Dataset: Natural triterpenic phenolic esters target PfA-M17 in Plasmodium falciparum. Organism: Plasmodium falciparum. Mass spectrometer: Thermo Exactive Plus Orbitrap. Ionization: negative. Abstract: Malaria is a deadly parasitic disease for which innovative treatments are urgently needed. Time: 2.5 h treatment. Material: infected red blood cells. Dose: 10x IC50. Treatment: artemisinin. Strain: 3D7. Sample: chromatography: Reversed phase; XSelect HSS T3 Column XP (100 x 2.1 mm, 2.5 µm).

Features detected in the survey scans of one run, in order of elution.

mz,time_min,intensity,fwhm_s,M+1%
229.011,8.66,6.7e5,11,6
267.064,8.68,7.6e5,10,9
89.024,8.70,2.7e6,4,-
156.990,8.75,1.3e6,92,5
305.022,8.75,4.5e5,56,-
100.040,8.79,1.1e6,34,-
158.081,8.79,4.0e5,62,-
322.043,8.81,1.5e6,9,11
89.024,8.82,2.5e6,15,-
259.021,8.85,1.6e6,6,-
185.042,8.87,3.1e6,56,-
219.086,8.91,2.6e6,67,11
259.021,8.91,1.9e6,8,7
169.047,8.91,1.3e6,37,-
159.065,8.91,1.1e6,66,9
116.972,8.91,1.0e6,8,-
121.031,8.91,6.0e5,96,-
198.051,8.91,5.8e5,6,-
130.050,8.93,1.5e6,7,5
153.016,9.00,9.7e5,7,5
143.991,9.02,2.2e6,3,-
96.969,9.03,2.1e6,2,-
119.946,9.04,4.6e5,9,-
181.946,9.04,3.8e5,9,-
97.965,9.05,4.3e5,8,-
124.983,9.07,1.3e6,5,-
188.017,9.08,1.3e6,8,4
174.001,9.08,3.7e5,8,-
143.991,9.12,2.1e6,3,-
155.009,9.12,9.8e5,7,5
96.969,9.16,3.4e6,9,-
113.021,9.19,5.9e5,22,-
99.006,9.20,1.1e6,22,-
155.032,9.20,7.7e5,23,-
181.071,9.20,4.2e5,64,8
96.969,9.21,3.8e6,6,-
87.008,9.21,1.8e6,7,-
181.009,9.21,1.3e6,21,-
168.990,9.22,2.2e6,5,-
96.969,9.23,3.1e6,2,-
251.050,9.24,4.5e5,11,-
267.064,9.27,6.5e5,8,9
96.969,9.28,3.3e6,4,-
87.008,9.29,2.3e6,4,-
168.990,9.32,2.8e6,6,-
87.008,9.33,2.8e6,2,-
250.993,9.33,4.6e5,14,-
308.124,9.33,4.4e5,10,14
96.969,9.34,3.2e6,6,-
87.008,9.35,3.5e6,2,-
115.039,9.37,8.8e5,12,-
200.165,9.38,3.0e6,26,-
213.037,9.41,4.6e5,8,8
169.011,9.42,3.1e6,8,5
197.006,9.43,5.0e5,5,-
158.118,9.46,4.0e6,4,-
96.969,9.46,2.6e6,7,-
100.040,9.48,1.3e6,30,5
662.600,9.53,2.3e6,7,9
540.051,9.53,1.1e6,6,15
993.652,9.53,8.2e5,5,38
218.138,9.59,2.9e6,8,-
217.002,9.61,1.8e6,8,-
218.138,9.71,2.9e6,4,-
217.002,9.71,1.9e6,4,-
217.002,9.79,2.0e6,4,-
320.091,9.81,6.2e5,7,11
185.042,9.83,2.1e6,34,-
173.002,9.88,4.9e5,7,5
218.138,9.89,3.2e6,15,-
223.019,9.90,2.5e6,33,-
217.002,9.90,2.0e6,9,-
217.002,10.05,2.0e6,7,-
217.002,10.11,2.2e6,4,-
223.019,10.17,2.3e6,9,-
217.002,10.18,2.1e6,5,-
217.002,10.25,2.1e6,4,-
218.138,10.31,2.3e6,9,-
223.019,10.32,2.0e6,2,-
147.066,10.33,1.9e6,10,7
213.016,10.39,6.8e5,9,5
313.079,10.40,8.8e5,11,10
201.168,10.40,4.9e5,81,-
155.032,10.41,6.0e5,98,-
282.167,10.42,5.8e5,81,-
217.002,10.44,2.2e6,9,-
223.019,10.45,2.3e6,13,-
200.165,10.46,4.0e6,84,-
310.168,10.46,1.1e6,76,-
299.005,10.46,4.0e5,100,-
214.175,10.48,5.7e5,16,-
218.138,10.51,2.3e6,5,-
245.113,10.52,1.2e6,7,11
378.186,10.52,4.5e5,81,-
218.138,10.56,2.1e6,5,-
312.157,10.56,4.1e5,76,-
298.162,10.57,6.4e5,81,-
451.350,10.59,4.8e5,63,-
223.019,10.60,2.1e6,3,-
405.030,10.60,6.4e5,8,13
275.201,10.63,1.2e6,68,-
185.042,10.70,2.1e6,67,-
429.368,10.70,7.6e5,55,-
223.019,10.73,2.2e6,8,-
214.186,10.73,4.9e5,38,-
216.187,10.73,4.2e5,74,-
242.175,10.74,9.2e5,66,-
390.285,10.74,9.1e5,67,23
218.138,10.75,2.2e6,10,-
485.133,10.76,4.8e5,7,20
274.201,10.77,1.1e6,105,-
277.201,10.77,6.9e5,69,4
214.176,10.78,6.0e5,20,-
260.113,10.79,4.9e5,41,12
123.021,10.80,4.8e5,60,-
223.019,10.84,2.2e6,4,-
218.138,10.97,2.3e6,12,-
262.165,10.97,6.6e5,32,-
369.020,10.99,1.0e6,7,11
695.084,10.99,6.2e5,5,23
362.049,11.00,2.4e6,6,11
219.086,11.04,1.2e6,2,-
181.009,11.10,8.5e5,112,5
216.159,11.11,1.3e6,32,-
218.139,11.14,3.6e6,11,-
129.055,11.19,1.0e6,9,7
223.019,11.20,2.1e6,33,-
219.086,11.20,1.6e6,30,-
262.128,11.20,9.4e5,22,13
173.129,11.20,8.6e5,154,11
202.108,11.20,4.7e5,20,-
214.176,11.20,4.1e5,5,-
113.022,11.20,4.0e5,114,-
228.196,11.30,1.0e6,20,-
213.037,11.30,4.4e5,17,-
373.306,11.31,1.1e6,17,-
387.285,11.31,5.9e5,21,-
171.066,11.33,6.2e5,10,9
128.951,11.33,5.6e5,4,-
254.175,11.33,4.7e5,13,20
172.097,11.34,2.4e6,30,-
158.024,11.35,2.9e6,9,-
339.038,11.35,2.7e6,9,9
174.898,11.35,1.4e6,2,-
237.090,11.35,6.0e5,10,-
429.368,11.35,4.5e5,21,-
114.092,11.37,7.8e5,17,-
195.032,11.38,9.8e5,6,7
117.055,11.39,1.2e6,9,6
116.928,11.40,3.9e6,7,-
172.097,11.40,2.5e6,3,-
199.000,11.40,5.3e5,5,-
117.928,11.40,4.6e5,7,-
254.175,11.40,3.9e5,2,-
218.905,11.40,3.9e5,5,-
214.176,11.40,3.8e5,10,-
130.944,11.41,2.2e6,8,-
160.935,11.41,6.0e5,8,-
123.021,11.42,3.9e5,37,-
294.254,11.43,1.6e6,6,18
321.075,11.44,6.4e5,5,15
341.316,11.45,7.3e5,6,19
136.076,11.45,6.9e5,5,-
254.175,11.45,4.0e5,10,-
343.040,11.47,7.9e5,4,-
330.227,11.48,5.6e5,9,19
276.217,11.49,7.3e5,9,15
260.113,11.49,4.2e5,23,-
228.159,11.50,7.9e5,58,-
272.186,11.51,3.9e5,186,-
248.032,11.52,1.8e6,5,9
270.170,11.52,7.6e5,399,-
284.258,11.52,4.8e5,12,-
344.243,11.53,1.1e6,6,13
212.128,11.53,9.9e5,5,12
242.175,11.53,9.1e5,47,14
299.269,11.53,5.5e5,5,19
302.196,11.53,4.3e5,6,15
284.222,11.53,3.9e5,7,18
344.279,11.54,4.0e6,8,19
285.217,11.54,2.8e6,5,16
359.290,11.54,1.3e6,5,18
240.159,11.54,1.2e6,5,15
290.196,11.54,1.1e6,5,15
210.149,11.54,7.0e5,9,12
303.191,11.54,6.9e5,5,14
285.253,11.54,6.5e5,6,21
327.228,11.54,5.7e5,5,18
360.238,11.54,5.6e5,6,18
299.233,11.54,5.3e5,6,15
343.259,11.54,5.2e5,10,19
243.170,11.54,4.6e5,6,12
332.243,11.54,4.4e5,6,15
483.183,11.54,4.4e5,5,20
303.228,11.54,4.4e5,6,-
328.248,11.54,4.4e5,6,22
342.227,11.54,4.1e5,10,19
321.194,11.55,2.5e6,5,16
185.006,11.55,1.0e6,10,6
359.254,11.55,8.3e5,6,23
